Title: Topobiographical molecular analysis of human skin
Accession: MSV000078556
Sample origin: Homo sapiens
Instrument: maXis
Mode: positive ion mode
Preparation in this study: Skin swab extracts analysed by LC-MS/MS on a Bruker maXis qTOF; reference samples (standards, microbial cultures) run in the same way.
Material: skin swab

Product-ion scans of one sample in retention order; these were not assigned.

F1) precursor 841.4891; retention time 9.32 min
105.069 [2] 353.074 [2] 357.195 [2] 365.135 [100] 366.140 [22] 367.149 [8] 377.310 [3] 437.328 [3] 442.324 [2] 499.336 [60] 500.341 [21] 501.341 [8] 781.508 [2] 838.675 [3] 839.298 [2] 839.642 [3] 839.688 [4]

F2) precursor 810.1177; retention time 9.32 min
115.111 [4] 117.090 [8] 134.112 [3] 150.066 [3] 173.156 [11] 175.131 [6] 203.171 [4] 231.198 [6] 233.174 [7] 281.246 [7] 283.264 [22] 284.267 [7] 311.228 [5] 337.104 [63] 338.107 [14] 357.271 [4] 365.129 [8] 465.334 [4] 498.985 [3] 499.340 [100] 499.415 [3] 500.342 [17] 531.410 [4] 806.662 [4] 807.549 [5] 807.665 [5] 808.580 [5] 810.114 [57]

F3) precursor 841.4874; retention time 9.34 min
131.078 [6] 162.995 [5] 164.078 [6] 243.095 [5] 255.234 [6] 268.236 [6] 269.276 [6] 320.340 [6] 337.106 [5] 342.259 [7] 365.135 [100] 366.138 [19] 367.146 [6] 492.310 [6] 499.266 [5] 499.339 [70] 500.340 [19] 500.902 [6] 501.346 [14] 545.366 [6] 623.980 [5] 673.229 [7] 677.456 [4] 822.807 [5] 828.807 [6] 838.598 [5] 838.718 [6] 839.591 [9]

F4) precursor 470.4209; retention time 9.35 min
86.085 [7] 105.071 [8] 110.103 [8] 111.117 [8] 119.088 [18] 123.116 [9] 143.112 [8] 145.126 [19] 146.129 [7] 158.190 [8] 163.136 [8] 164.132 [7] 172.220 [7] 183.177 [8] 191.166 [7] 193.200 [10] 273.256 [12] 274.270 [12] 277.147 [9] 291.269 [19] 335.295 [100] 336.297 [27] 337.099 [8] 337.303 [13] 338.305 [8] 453.393 [10] 453.802 [8] 454.393 [9]

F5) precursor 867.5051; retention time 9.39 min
109.108 [6] 115.076 [5] 135.111 [6] 159.139 [6] 173.153 [7] 175.131 [11] 203.159 [6] 231.202 [6] 241.198 [6] 269.244 [11] 271.260 [6] 365.135 [84] 366.141 [29] 375.308 [6] 411.237 [6] 412.318 [6] 446.373 [5] 524.602 [7] 525.352 [100] 526.358 [61] 527.355 [14] 528.367 [7] 548.277 [5] 562.442 [6] 814.569 [6] 860.153 [6] 860.614 [6] 862.586 [6]

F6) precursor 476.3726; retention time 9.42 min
105.033 [20] 115.110 [4] 117.066 [4] 121.102 [5] 123.039 [5] 123.101 [5] 137.094 [5] 143.107 [5] 156.183 [5] 163.076 [5] 163.145 [5] 175.016 [5] 176.820 [4] 177.092 [100] 178.094 [26] 237.154 [5] 269.236 [5] 277.156 [8] 311.290 [6] 326.972 [6] 337.311 [60] 338.312 [13] 339.314 [6] 342.171 [5] 349.128 [5] 415.348 [4] 441.772 [5] 470.329 [5]

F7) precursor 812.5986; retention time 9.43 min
115.110 [12] 116.115 [7] 117.093 [12] 159.140 [5] 171.806 [5] 173.154 [30] 231.199 [10] 232.205 [5] 233.171 [7] 283.264 [21] 284.270 [9] 285.272 [5] 291.214 [5] 337.101 [7] 365.134 [9] 525.472 [5] 603.420 [7] 673.518 [6] 802.729 [6] 808.694 [14] 809.321 [6] 809.617 [100] 810.115 [91] 810.615 [47] 812.590 [67]

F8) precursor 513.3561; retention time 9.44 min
155.146 [9] 177.091 [8] 215.780 [8] 217.199 [6] 221.155 [7] 238.252 [6] 250.249 [6] 254.252 [6] 255.237 [6] 255.288 [6] 261.100 [7] 264.272 [10] 265.275 [7] 277.217 [7] 282.282 [6] 285.186 [8] 286.281 [6] 288.179 [6] 312.307 [6] 426.304 [6] 475.462 [6] 480.453 [7] 492.471 [8] 493.480 [14] 495.401 [7] 510.397 [9] 511.401 [7] 513.354 [100]

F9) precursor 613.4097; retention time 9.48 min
89.039 [4] 97.103 [4] 99.047 [5] 109.097 [5] 121.110 [4] 135.119 [4] 140.012 [5] 150.020 [4] 225.171 [5] 243.153 [4] 267.228 [8] 269.246 [4] 273.179 [4] 283.258 [9] 294.238 [5] 299.253 [7] 307.263 [10] 310.302 [4] 313.254 [5] 327.216 [5] 337.104 [4] 427.353 [4] 511.872 [5] 531.331 [4] 580.465 [5] 599.523 [6] 611.475 [8] 613.406 [100]

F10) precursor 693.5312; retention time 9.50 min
115.113 [4] 117.090 [5] 173.153 [7] 174.155 [4] 213.182 [3] 233.173 [4] 255.232 [17] 269.717 [3] 283.264 [3] 297.274 [3] 307.227 [3] 309.282 [3] 327.764 [5] 356.775 [5] 371.238 [4] 465.383 [3] 679.454 [4] 685.019 [6] 685.503 [6] 686.022 [4] 686.517 [3] 690.273 [3] 690.613 [8] 690.833 [3] 691.478 [4] 691.533 [4] 691.655 [5] 693.527 [100]

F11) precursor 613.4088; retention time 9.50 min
107.979 [6] 113.088 [7] 176.093 [6] 201.908 [6] 221.137 [6] 224.092 [6] 249.225 [7] 256.172 [6] 267.232 [16] 272.256 [7] 277.210 [6] 277.233 [6] 283.268 [8] 287.275 [7] 299.264 [7] 303.243 [7] 307.268 [8] 309.281 [7] 325.317 [7] 340.235 [6] 416.353 [6] 423.382 [6] 437.365 [6] 467.840 [7] 530.438 [7] 602.963 [8] 611.475 [8] 613.405 [100]

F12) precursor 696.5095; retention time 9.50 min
115.109 [8] 117.091 [6] 173.153 [10] 175.133 [7] 231.200 [8] 255.233 [7] 269.723 [5] 309.275 [9] 311.238 [5] 377.236 [7] 398.260 [5] 685.524 [5] 686.017 [12] 687.498 [6] 688.003 [5] 691.747 [6] 692.604 [11] 693.531 [82] 694.030 [100] 694.109 [5] 694.535 [45] 696.506 [76]

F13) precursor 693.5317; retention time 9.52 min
115.111 [10] 116.087 [3] 117.090 [9] 173.153 [13] 174.157 [3] 175.133 [4] 231.192 [7] 233.174 [3] 255.232 [10] 256.238 [3] 269.724 [3] 281.246 [4] 297.283 [3] 309.280 [4] 313.202 [2] 365.290 [2] 619.418 [2] 685.018 [10] 685.518 [6] 686.018 [4] 687.494 [2] 687.539 [3] 687.995 [5] 688.473 [3] 690.503 [3] 691.522 [3] 693.530 [100]

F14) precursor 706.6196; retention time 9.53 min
115.112 [8] 165.124 [7] 177.145 [7] 217.196 [7] 232.197 [9] 235.213 [8] 255.230 [25] 261.107 [11] 267.239 [7] 268.976 [7] 283.265 [51] 284.267 [16] 285.881 [8] 297.279 [7] 309.272 [7] 365.021 [7] 365.133 [100] 366.139 [35] 367.128 [7] 587.452 [7] 589.507 [8] 624.472 [7] 690.621 [8] 702.510 [7] 704.457 [8] 704.511 [10] 704.604 [9] 706.618 [65]

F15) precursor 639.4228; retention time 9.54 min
107.968 [10] 112.993 [6] 150.066 [5] 191.100 [7] 193.125 [6] 195.103 [6] 205.148 [5] 209.131 [5] 211.106 [5] 217.161 [5] 227.118 [5] 227.200 [6] 228.198 [7] 243.163 [6] 255.224 [8] 270.242 [5] 293.174 [8] 295.265 [9] 308.284 [6] 309.299 [5] 310.267 [5] 321.241 [6] 557.454 [5] 605.488 [9] 623.498 [6] 636.523 [17] 637.544 [16] 639.424 [100]

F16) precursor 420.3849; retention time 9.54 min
96.078 [6] 107.962 [7] 129.089 [6] 149.020 [6] 171.138 [9] 192.063 [5] 195.117 [6] 262.248 [7] 264.265 [5] 277.081 [6] 283.264 [9] 318.336 [6] 383.145 [6] 390.370 [15] 391.371 [9] 401.222 [5] 417.401 [8] 418.210 [5] 418.377 [4] 420.381 [100]

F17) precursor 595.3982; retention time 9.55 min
105.033 [8] 107.087 [7] 116.082 [7] 117.089 [9] 133.105 [9] 134.100 [8] 155.133 [7] 185.141 [8] 189.175 [8] 193.181 [7] 205.105 [8] 227.145 [8] 245.195 [8] 254.198 [7] 278.214 [8] 283.258 [26] 286.224 [8] 295.231 [14] 300.255 [8] 306.016 [9] 325.295 [10] 346.214 [7] 538.395 [7] 539.408 [18] 591.497 [7] 592.491 [17] 593.509 [8] 595.396 [100]

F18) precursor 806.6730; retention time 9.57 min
109.102 [14] 121.104 [15] 123.116 [8] 135.114 [18] 141.123 [8] 155.109 [9] 173.144 [8] 173.160 [14] 175.131 [8] 185.138 [9] 232.908 [9] 239.198 [8] 245.220 [10] 261.212 [9] 269.723 [18] 281.251 [24] 282.245 [12] 283.259 [49] 290.241 [9] 298.758 [9] 341.193 [8] 365.135 [10] 463.357 [9] 538.413 [8] 801.587 [8] 804.557 [13] 804.667 [9] 806.666 [100]

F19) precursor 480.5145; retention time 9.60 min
130.078 [7] 130.117 [5] 141.110 [15] 142.159 [5] 153.091 [5] 205.148 [5] 211.201 [5] 229.232 [5] 230.942 [5] 256.266 [10] 257.268 [4] 266.243 [5] 277.919 [6] 281.237 [5] 283.184 [7] 286.285 [5] 297.083 [5] 298.308 [6] 337.104 [8] 345.223 [8] 373.158 [5] 445.441 [5] 455.300 [5] 460.318 [5] 477.221 [6] 478.308 [9] 478.389 [5] 480.514 [100]

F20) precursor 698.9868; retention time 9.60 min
115.112 [11] 117.095 [5] 173.151 [9] 214.156 [6] 255.238 [5] 272.204 [4] 289.243 [6] 307.261 [5] 309.283 [8] 310.281 [4] 413.268 [5] 564.396 [4] 679.489 [4] 687.482 [6] 688.502 [4] 695.028 [4] 695.544 [6] 696.009 [100] 696.506 [90] 696.672 [4] 697.010 [72] 698.989 [53]

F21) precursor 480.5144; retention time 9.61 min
102.090 [7] 112.088 [7] 133.084 [13] 141.112 [15] 163.145 [7] 164.152 [6] 191.152 [8] 205.128 [6] 221.217 [8] 232.125 [9] 244.930 [7] 256.263 [14] 281.057 [6] 283.174 [6] 284.290 [6] 285.296 [6] 287.979 [6] 330.802 [7] 427.282 [9] 435.369 [11] 436.355 [7] 440.143 [6] 464.380 [6] 477.215 [7] 477.422 [5] 478.228 [8] 478.443 [6] 480.516 [100]

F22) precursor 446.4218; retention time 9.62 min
105.032 [7] 109.139 [7] 133.082 [8] 135.111 [7] 147.133 [10] 149.018 [6] 177.092 [7] 217.973 [7] 261.109 [7] 309.269 [8] 311.296 [100] 312.292 [19] 314.301 [8] 360.046 [8] 365.130 [7] 374.341 [8] 427.323 [10] 429.388 [10] 430.390 [7] 431.402 [7] 444.346 [8]

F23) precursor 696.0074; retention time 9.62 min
115.111 [5] 117.090 [8] 173.154 [15] 243.178 [7] 255.232 [18] 256.235 [9] 269.716 [3] 307.266 [5] 309.274 [4] 347.283 [4] 356.785 [5] 427.299 [5] 429.276 [4] 483.346 [4] 510.884 [4] 630.548 [6] 685.019 [5] 685.521 [6] 686.022 [9] 687.483 [6] 687.521 [4] 687.998 [5] 692.595 [11] 693.192 [4] 693.396 [3] 693.530 [91] 694.033 [100] 696.008 [61]

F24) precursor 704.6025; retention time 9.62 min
101.957 [10] 135.116 [16] 147.119 [9] 163.074 [8] 195.126 [9] 203.176 [8] 233.175 [9] 255.231 [11] 269.246 [16] 275.164 [9] 281.246 [30] 297.273 [9] 309.280 [31] 310.289 [8] 312.678 [10] 328.801 [8] 337.314 [8] 345.271 [9] 365.136 [100] 366.135 [30] 369.299 [9] 417.226 [16] 419.972 [9] 701.493 [9] 702.489 [11] 702.613 [11] 702.643 [11] 704.599 [63]

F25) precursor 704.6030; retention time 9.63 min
97.100 [6] 107.971 [7] 117.087 [7] 121.106 [6] 142.112 [7] 214.153 [8] 243.104 [8] 253.053 [6] 253.212 [11] 261.109 [6] 269.269 [6] 272.197 [8] 281.245 [27] 309.282 [30] 311.284 [8] 323.253 [8] 337.117 [7] 365.135 [100] 366.139 [26] 371.105 [11] 373.090 [10] 628.463 [6] 701.485 [6] 701.523 [8] 702.502 [10] 702.622 [33] 702.842 [8] 704.599 [44]

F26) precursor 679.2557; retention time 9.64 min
141.117 [5] 243.096 [5] 253.205 [4] 281.246 [7] 283.266 [21] 284.269 [6] 296.176 [5] 309.214 [5] 337.104 [43] 338.111 [17] 365.136 [100] 366.139 [27] 367.141 [15] 531.882 [5] 551.333 [10] 552.321 [5] 581.506 [5] 663.455 [11] 664.454 [8] 675.585 [5] 675.987 [8] 676.470 [5] 676.518 [7] 676.602 [15] 676.984 [10] 677.492 [6] 677.533 [7] 677.611 [11]

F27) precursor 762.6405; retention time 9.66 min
133.085 [14] 137.135 [7] 148.069 [8] 183.212 [7] 185.152 [7] 207.118 [7] 245.223 [11] 267.163 [7] 281.248 [50] 282.248 [20] 283.169 [7] 283.261 [100] 284.270 [15] 289.253 [7] 327.192 [11] 360.031 [7] 415.032 [9] 518.385 [7] 753.868 [7] 758.491 [8] 758.565 [8] 759.229 [11] 759.579 [8] 760.211 [8] 760.536 [9] 760.597 [9] 760.641 [7] 762.645 [57]

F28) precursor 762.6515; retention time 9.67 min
95.090 [9] 111.079 [9] 121.069 [10] 135.115 [10] 177.161 [12] 183.101 [10] 218.176 [11] 225.067 [10] 227.166 [9] 227.241 [11] 239.093 [9] 281.253 [10] 282.250 [13] 283.260 [60] 284.259 [9] 286.281 [9] 315.031 [10] 401.935 [10] 451.057 [9] 451.389 [13] 452.385 [12] 487.333 [11] 501.285 [9] 758.056 [9] 760.211 [16] 760.534 [15] 760.634 [9] 762.644 [100]

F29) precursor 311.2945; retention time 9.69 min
107.963 [13] 121.104 [6] 128.115 [5] 149.062 [5] 176.962 [5] 309.134 [10] 309.172 [10] 311.293 [100]

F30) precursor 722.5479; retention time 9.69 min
117.090 [13] 124.082 [12] 133.087 [11] 137.112 [11] 169.113 [11] 173.153 [30] 215.085 [13] 219.208 [11] 237.215 [11] 238.227 [12] 239.124 [11] 281.245 [50] 283.262 [100] 284.162 [12] 284.267 [30] 309.286 [11] 347.276 [12] 430.807 [12] 554.898 [13] 642.377 [12] 651.486 [11] 717.552 [14] 718.604 [25] 719.515 [23] 719.627 [25] 720.638 [33] 721.036 [13] 722.549 [94]

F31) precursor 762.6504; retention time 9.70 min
95.086 [15] 111.119 [12] 135.116 [8] 150.042 [9] 213.195 [8] 219.211 [12] 233.184 [9] 255.234 [9] 271.263 [16] 281.246 [24] 281.294 [9] 282.249 [10] 283.260 [47] 284.267 [12] 301.058 [10] 318.191 [9] 323.256 [9] 325.282 [9] 327.271 [9] 337.106 [12] 451.372 [11] 471.326 [10] 510.273 [10] 551.363 [9] 759.220 [9] 760.207 [19] 760.615 [11] 762.642 [100]

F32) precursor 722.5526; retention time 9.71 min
115.111 [12] 117.090 [21] 173.077 [8] 173.152 [11] 231.191 [14] 241.194 [10] 255.237 [8] 281.246 [40] 282.252 [11] 283.264 [41] 284.266 [13] 289.239 [8] 382.110 [8] 394.815 [8] 503.359 [13] 543.384 [9] 650.618 [9] 685.433 [10] 714.848 [9] 718.507 [11] 718.610 [13] 719.527 [9] 719.621 [50] 720.505 [9] 720.572 [10] 720.630 [47] 722.547 [100]

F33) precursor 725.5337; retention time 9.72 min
115.113 [11] 164.116 [6] 173.154 [19] 175.131 [10] 241.216 [7] 259.922 [6] 282.253 [7] 283.258 [9] 285.269 [8] 291.211 [6] 311.220 [6] 327.760 [6] 337.095 [10] 347.226 [6] 369.246 [7] 381.116 [10] 636.434 [6] 714.537 [14] 717.893 [7] 721.630 [9] 722.251 [8] 722.546 [75] 722.840 [7] 723.051 [100] 723.154 [6] 723.335 [8] 723.561 [51] 725.529 [55]

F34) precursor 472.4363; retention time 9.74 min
98.100 [5] 101.096 [4] 107.084 [4] 109.025 [4] 109.102 [4] 111.115 [5] 141.118 [4] 145.120 [5] 153.131 [5] 163.133 [17] 175.016 [5] 175.145 [6] 176.014 [4] 183.174 [4] 211.132 [4] 219.196 [4] 253.227 [6] 277.152 [4] 293.286 [4] 301.286 [4] 309.277 [4] 336.665 [4] 337.310 [100] 338.314 [31] 365.344 [4] 455.410 [17] 456.405 [7] 470.415 [4]

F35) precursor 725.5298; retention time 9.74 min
115.110 [7] 117.093 [11] 173.153 [16] 174.157 [9] 175.131 [8] 177.129 [5] 234.191 [5] 284.286 [6] 298.724 [5] 352.267 [5] 365.127 [7] 386.789 [5] 486.345 [7] 714.034 [7] 714.555 [7] 715.035 [10] 715.537 [5] 716.514 [8] 717.017 [6] 719.732 [5] 721.625 [6] 722.462 [13] 722.551 [100] 722.799 [6] 723.049 [97] 723.334 [5] 723.559 [63] 725.530 [83]

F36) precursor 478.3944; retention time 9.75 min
105.038 [22] 151.103 [24] 177.091 [23] 223.072 [31] 245.223 [23] 250.963 [22] 330.303 [21] 347.847 [21] 392.850 [27] 393.288 [29] 435.374 [20] 437.278 [23] 441.187 [22] 471.321 [26] 475.401 [23] 476.425 [21] 476.464 [21] 478.396 [100]

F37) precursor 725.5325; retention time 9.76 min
101.096 [3] 115.112 [5] 117.091 [6] 173.153 [18] 174.156 [3] 214.157 [5] 231.196 [6] 233.178 [4] 243.175 [5] 284.265 [7] 291.211 [3] 298.743 [4] 371.245 [4] 445.309 [3] 685.433 [4] 714.037 [7] 714.545 [7] 721.620 [5] 722.042 [4] 722.303 [4] 722.549 [89] 723.052 [100] 723.344 [4] 723.555 [46] 723.964 [6] 725.531 [77]

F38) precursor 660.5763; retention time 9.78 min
95.085 [8] 99.046 [11] 107.968 [14] 111.082 [14] 141.113 [9] 173.149 [8] 193.125 [8] 213.180 [8] 233.178 [8] 253.218 [16] 255.230 [38] 256.241 [13] 269.250 [17] 281.097 [9] 281.246 [49] 283.263 [60] 289.236 [8] 301.221 [9] 309.277 [25] 310.279 [12] 413.328 [10] 576.502 [10] 577.464 [9] 622.494 [9] 643.571 [9] 658.570 [20] 658.613 [10] 660.576 [100]

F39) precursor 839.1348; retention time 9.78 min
115.111 [11] 117.091 [12] 151.111 [8] 167.826 [10] 173.151 [21] 175.138 [10] 177.112 [7] 186.143 [9] 189.156 [8] 231.194 [31] 255.162 [7] 269.246 [31] 271.165 [9] 282.947 [7] 282.970 [9] 283.144 [8] 283.259 [7] 367.151 [8] 475.358 [8] 538.796 [8] 715.375 [8] 782.331 [8] 801.996 [8] 834.694 [11] 836.552 [8] 837.519 [9] 837.599 [13] 839.134 [100]

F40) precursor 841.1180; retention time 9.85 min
101.092 [9] 115.111 [26] 174.155 [8] 175.139 [9] 214.156 [10] 227.196 [8] 231.193 [14] 233.175 [20] 234.178 [8] 269.249 [9] 271.211 [9] 345.903 [8] 349.250 [8] 387.274 [8] 429.285 [8] 485.342 [9] 527.364 [11] 543.028 [8] 686.580 [8] 827.187 [8] 830.164 [8] 837.595 [8] 837.709 [9] 838.561 [13] 838.637 [77] 839.037 [10] 839.138 [100] 841.111 [66]

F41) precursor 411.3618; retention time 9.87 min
105.068 [7] 107.967 [7] 133.099 [5] 151.091 [6] 157.106 [6] 158.963 [6] 160.091 [6] 161.094 [6] 163.109 [7] 163.145 [13] 175.155 [5] 184.981 [6] 189.164 [6] 217.199 [6] 242.218 [6] 242.921 [6] 251.894 [6] 259.908 [5] 261.109 [8] 275.270 [6] 281.257 [8] 301.093 [6] 341.850 [6] 359.254 [6] 393.349 [4] 409.330 [11] 409.384 [8] 411.358 [100]

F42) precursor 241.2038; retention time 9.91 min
111.117 [3] 123.122 [6] 130.012 [4] 140.149 [4] 142.036 [4] 156.887 [6] 156.909 [4] 163.079 [7] 172.902 [4] 192.913 [3] 198.941 [7] 201.188 [4] 202.907 [4] 203.145 [4] 206.046 [4] 214.913 [6] 216.954 [6] 217.087 [4] 217.955 [4] 220.092 [4] 223.099 [4] 226.154 [4] 231.934 [4] 236.117 [5] 238.958 [3] 239.112 [4] 239.139 [3] 241.205 [100]
